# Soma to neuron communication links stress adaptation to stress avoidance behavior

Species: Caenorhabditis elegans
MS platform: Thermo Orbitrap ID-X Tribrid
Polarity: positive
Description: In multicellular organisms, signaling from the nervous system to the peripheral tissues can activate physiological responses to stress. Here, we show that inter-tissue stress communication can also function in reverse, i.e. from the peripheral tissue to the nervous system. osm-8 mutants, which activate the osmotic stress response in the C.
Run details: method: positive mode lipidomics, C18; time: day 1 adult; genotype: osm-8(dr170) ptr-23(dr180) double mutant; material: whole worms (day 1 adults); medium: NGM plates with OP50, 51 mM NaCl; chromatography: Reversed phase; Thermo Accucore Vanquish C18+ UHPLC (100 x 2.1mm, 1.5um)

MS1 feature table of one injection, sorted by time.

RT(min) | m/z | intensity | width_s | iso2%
20.29 | 776.7493 | 7.2e5 | 8 | -
20.29 | 685.6103 | 6.5e5 | 8 | -
20.29 | 744.6863 | 6.5e5 | 9 | -
20.29 | 722.6849 | 6.1e5 | 6 | -
20.29 | 734.7021 | 5.3e5 | 8 | -
20.29 | 666.6755 | 2.8e5 | 8 | -
20.29 | 814.7642 | 2.6e5 | 8 | -
20.29 | 464.3217 | 2.3e5 | 79 | -
20.29 | 416.3006 | 2.3e5 | 116 | -
20.32 | 950.8168 | 8.7e5 | 11 | -
20.32 | 783.6468 | 7.2e5 | 8 | -
20.32 | 446.3111 | 3.7e5 | 90 | -
20.32 | 885.6937 | 3.4e5 | 11 | -
20.32 | 946.8419 | 2.5e5 | 17 | -
20.32 | 1008.8353 | 2.4e5 | 5 | -
20.32 | 432.3319 | 2.2e5 | 116 | -
20.32 | 847.6781 | 2.0e5 | 15 | -
20.32 | 534.3273 | 1.8e5 | 58 | -
20.34 | 901.8046 | 9.6e5 | 14 | -
20.34 | 984.8008 | 8.3e5 | 8 | -
20.34 | 984.8334 | 3.1e5 | 11 | -
20.34 | 835.6784 | 2.8e5 | 9 | -
20.34 | 480.3956 | 2.7e5 | 47 | -
20.34 | 874.7508 | 2.2e5 | 6 | -
20.34 | 371.3155 | 1.6e5 | 90 | -
20.34 | 342.2274 | 1.6e5 | 15 | -
20.37 | 976.8322 | 1.1e6 | 6 | -
20.37 | 754.6917 | 9.5e5 | 5 | -
20.37 | 911.7093 | 5.7e5 | 6 | -
20.37 | 913.8043 | 5.4e5 | 15 | -
20.37 | 492.3531 | 1.5e5 | 34 | -
20.39 | 1010.8500 | 5.6e5 | 6 | -
20.39 | 1470.3461 | 4.5e5 | 8 | -
20.39 | 751.5616 | 4.2e5 | 94 | -
20.39 | 934.8414 | 3.4e5 | 8 | -
20.39 | 1482.3479 | 2.9e5 | 6 | -
20.42 | 1083.9402 | 7.8e5 | 9 | -
20.42 | 837.7724 | 6.8e5 | 11 | -
20.42 | 1097.9547 | 6.4e5 | 9 | -
20.42 | 718.7070 | 6.3e5 | 6 | -
20.42 | 797.6623 | 6.1e5 | 6 | -
20.42 | 765.5777 | 4.5e5 | 61 | -
20.42 | 796.7241 | 3.5e5 | 6 | -
20.42 | 873.6939 | 3.3e5 | 8 | -
20.42 | 874.6974 | 3.2e5 | 6 | -
20.42 | 465.3767 | 2.0e5 | 67 | -
20.42 | 280.1624 | 1.5e5 | 103 | -
20.45 | 720.7207 | 1.6e6 | 8 | -
20.45 | 675.6646 | 1.4e6 | 6 | -
20.45 | 926.8159 | 1.2e6 | 18 | -
20.45 | 668.6552 | 1.2e6 | 6 | -
20.45 | 990.8479 | 1.1e6 | 12 | -
20.45 | 703.6596 | 1.0e6 | 6 | -
20.45 | 939.8200 | 1.0e6 | 8 | -
20.45 | 961.8015 | 8.6e5 | 9 | -
20.45 | 1004.8630 | 7.6e5 | 11 | -
20.45 | 734.7213 | 2.9e5 | 6 | -
20.45 | 434.3111 | 2.7e5 | 46 | -
20.45 | 862.6976 | 2.0e5 | 8 | -
20.45 | 564.3741 | 1.8e5 | 87 | -
20.45 | 360.2744 | 1.6e5 | 32 | -
20.47 | 809.6625 | 9.7e5 | 6 | -
20.47 | 746.7021 | 8.4e5 | 8 | -
20.47 | 614.4837 | 5.1e5 | 44 | -
20.47 | 1002.8477 | 3.4e5 | 6 | -
20.47 | 861.6944 | 2.1e5 | 11 | -
20.47 | 448.3268 | 1.9e5 | 78 | -
20.50 | 754.6912 | 1.7e6 | 6 | 11
20.50 | 998.8499 | 1.7e6 | 6 | -
20.50 | 851.7888 | 1.6e6 | 8 | -
20.50 | 974.8170 | 8.2e5 | 9 | -
20.50 | 1099.9703 | 6.7e5 | 6 | -
20.50 | 810.7451 | 6.5e5 | 5 | -
20.50 | 972.8006 | 5.4e5 | 12 | -
20.50 | 1085.9540 | 4.9e5 | 8 | -
20.50 | 1016.8637 | 4.5e5 | 8 | -
20.50 | 666.6387 | 4.5e5 | 17 | -
20.50 | 986.8171 | 3.6e5 | 11 | -
20.50 | 483.4083 | 2.4e5 | 26 | -
20.50 | 825.7737 | 2.3e5 | 9 | -
20.52 | 689.6801 | 1.7e6 | 5 | -
20.52 | 732.7223 | 8.8e5 | 6 | -
20.52 | 764.5741 | 8.3e5 | 76 | -
20.52 | 887.7086 | 4.5e5 | 6 | -
20.52 | 476.3217 | 2.9e5 | 97 | -
20.52 | 480.3167 | 2.6e5 | 53 | -
20.52 | 520.3479 | 2.5e5 | 79 | -
20.52 | 474.3059 | 1.9e5 | 18 | -
20.52 | 284.2948 | 1.9e5 | 90 | -
20.55 | 964.8323 | 1.5e6 | 11 | -
20.55 | 823.6787 | 1.4e6 | 6 | 15
20.55 | 753.7521 | 4.3e5 | 11 | -
20.55 | 946.8433 | 2.5e5 | 12 | -
20.55 | 497.4241 | 2.0e5 | 8 | -
20.55 | 488.3579 | 1.5e5 | 32 | -
20.57 | 849.6938 | 4.4e5 | 9 | -
20.57 | 420.2955 | 2.5e5 | 24 | -
20.57 | 562.3584 | 1.8e5 | 15 | -
20.57 | 985.8038 | 1.7e5 | 8 | -
20.57 | 961.8629 | 1.5e5 | 11 | -
20.60 | 1022.8949 | 1.4e6 | 5 | -
20.60 | 838.7852 | 7.9e5 | 8 | -
20.60 | 913.7245 | 3.8e5 | 8 | -
20.60 | 702.5361 | 2.9e5 | 32 | -
20.60 | 444.3317 | 1.6e5 | 12 | -
20.62 | 836.7604 | 1.6e6 | 8 | -
20.62 | 811.6790 | 6.7e5 | 6 | -
20.62 | 667.6427 | 2.5e5 | 11 | -
20.62 | 424.3632 | 2.4e5 | 46 | -
20.62 | 875.7104 | 2.1e5 | 9 | -
20.65 | 734.7018 | 1.7e6 | 6 | -
20.65 | 837.6932 | 8.1e5 | 14 | -
20.65 | 1004.8638 | 7.6e5 | 6 | -
20.65 | 1018.8783 | 6.2e5 | 6 | -
20.65 | 672.5253 | 2.2e5 | 46 | -
20.65 | 659.5134 | 2.1e5 | 46 | -
20.65 | 746.5629 | 2.1e5 | 35 | -
20.65 | 400.2692 | 2.0e5 | 40 | -
20.67 | 1006.8794 | 1.2e6 | 17 | -
20.67 | 852.8006 | 1.1e6 | 11 | 16
20.67 | 863.7090 | 3.7e5 | 9 | -
20.67 | 494.4111 | 2.0e5 | 67 | -
20.70 | 680.6549 | 1.2e6 | 6 | -
20.70 | 825.6950 | 6.2e5 | 5 | -
20.70 | 976.8314 | 4.3e5 | 9 | -
20.70 | 274.2740 | 2.5e5 | 306 | -
20.70 | 889.7246 | 2.2e5 | 8 | -
20.72 | 748.7178 | 1.2e6 | 8 | -
20.72 | 615.4872 | 2.3e5 | 190 | -
20.72 | 1032.8934 | 2.0e5 | 11 | -
20.75 | 804.8166 | 1.3e6 | 8 | -
20.75 | 696.6866 | 8.2e5 | 6 | -
20.75 | 766.7638 | 6.6e5 | 8 | -
20.75 | 512.4156 | 5.1e5 | 403 | -
20.75 | 748.7535 | 3.9e5 | 6 | -
20.75 | 404.3005 | 2.4e5 | 23 | -
20.78 | 394.2798 | 2.2e5 | 37 | -
20.78 | 289.2566 | 1.5e5 | 27 | -
20.80 | 838.7757 | 1.1e6 | 6 | -
20.80 | 851.7091 | 8.6e5 | 9 | -
20.80 | 695.6738 | 3.0e5 | 5 | -
20.80 | 344.2431 | 1.7e5 | 17 | -
20.83 | 716.5509 | 1.5e5 | 23 | -
20.83 | 458.3474 | 1.5e5 | 24 | -
20.85 | 867.8199 | 8.5e5 | 9 | -
20.85 | 977.8330 | 3.6e5 | 5 | -
20.85 | 400.2694 | 1.7e5 | 8 | -
20.88 | 962.8163 | 1.3e6 | 8 | -
20.88 | 964.8317 | 1.2e6 | 8 | -
20.88 | 839.7096 | 8.2e5 | 6 | -
20.88 | 1020.8949 | 6.6e5 | 6 | -
20.88 | 882.8386 | 2.8e5 | 15 | -
20.88 | 683.6740 | 2.6e5 | 9 | -
20.90 | 549.4875 | 3.3e5 | 15 | -
20.93 | 806.7961 | 1.3e6 | 6 | -
20.93 | 820.8107 | 7.9e5 | 8 | -
20.93 | 378.2122 | 1.5e5 | 14 | -
20.95 | 1008.8927 | 9.0e5 | 17 | -
20.95 | 881.8364 | 6.6e5 | 14 | -
20.95 | 886.8593 | 4.4e5 | 11 | -
20.95 | 854.7281 | 3.0e5 | 11 | -
20.98 | 778.7647 | 8.1e5 | 6 | -
20.98 | 865.7249 | 6.0e5 | 12 | -
20.98 | 575.5030 | 5.0e5 | 6 | -
20.98 | 1022.9079 | 3.0e5 | 20 | -
21.03 | 866.8087 | 1.2e6 | 5 | -
21.03 | 879.7401 | 8.7e5 | 8 | -
21.03 | 589.5189 | 2.8e5 | 15 | -
21.03 | 502.3164 | 2.2e5 | 73 | -
21.05 | 979.8510 | 1.6e5 | 12 | -
21.05 | 394.2798 | 1.6e5 | 11 | -
21.08 | 893.7566 | 4.6e5 | 9 | -
21.11 | 895.8511 | 8.2e5 | 8 | -
21.11 | 1010.9106 | 8.0e5 | 9 | -
21.11 | 867.7408 | 6.2e5 | 8 | -
21.11 | 540.4470 | 4.0e5 | 325 | -
21.11 | 746.5632 | 1.9e5 | 23 | -
21.13 | 953.8343 | 9.7e5 | 21 | -
21.13 | 909.8653 | 7.3e5 | 17 | -
21.13 | 1024.9251 | 6.4e5 | 9 | -
21.13 | 881.7562 | 5.2e5 | 11 | -
21.13 | 577.5188 | 1.8e5 | 6 | -
21.16 | 571.4610 | 2.2e5 | 337 | -
21.16 | 406.2798 | 1.5e5 | 23 | -
21.18 | 894.7606 | 3.9e5 | 9 | -
21.18 | 908.8055 | 2.9e5 | 9 | -
21.21 | 736.7179 | 1.7e6 | 6 | -
21.21 | 902.7576 | 9.1e5 | 8 | -
21.21 | 952.8564 | 8.8e5 | 9 | -
21.21 | 907.7717 | 5.6e5 | 8 | -
21.21 | 910.8691 | 1.8e5 | 15 | -
21.23 | 383.3310 | 2.6e5 | 9 | -
21.23 | 870.7907 | 2.1e5 | 8 | -
21.26 | 911.8242 | 3.8e5 | 6 | -
21.26 | 910.8208 | 3.6e5 | 9 | -
21.26 | 884.8058 | 2.9e5 | 9 | -
21.26 | 896.8061 | 2.9e5 | 8 | -
21.28 | 968.8643 | 1.1e6 | 12 | -
21.28 | 966.8481 | 9.4e5 | 6 | -
21.28 | 923.8809 | 8.3e5 | 15 | -
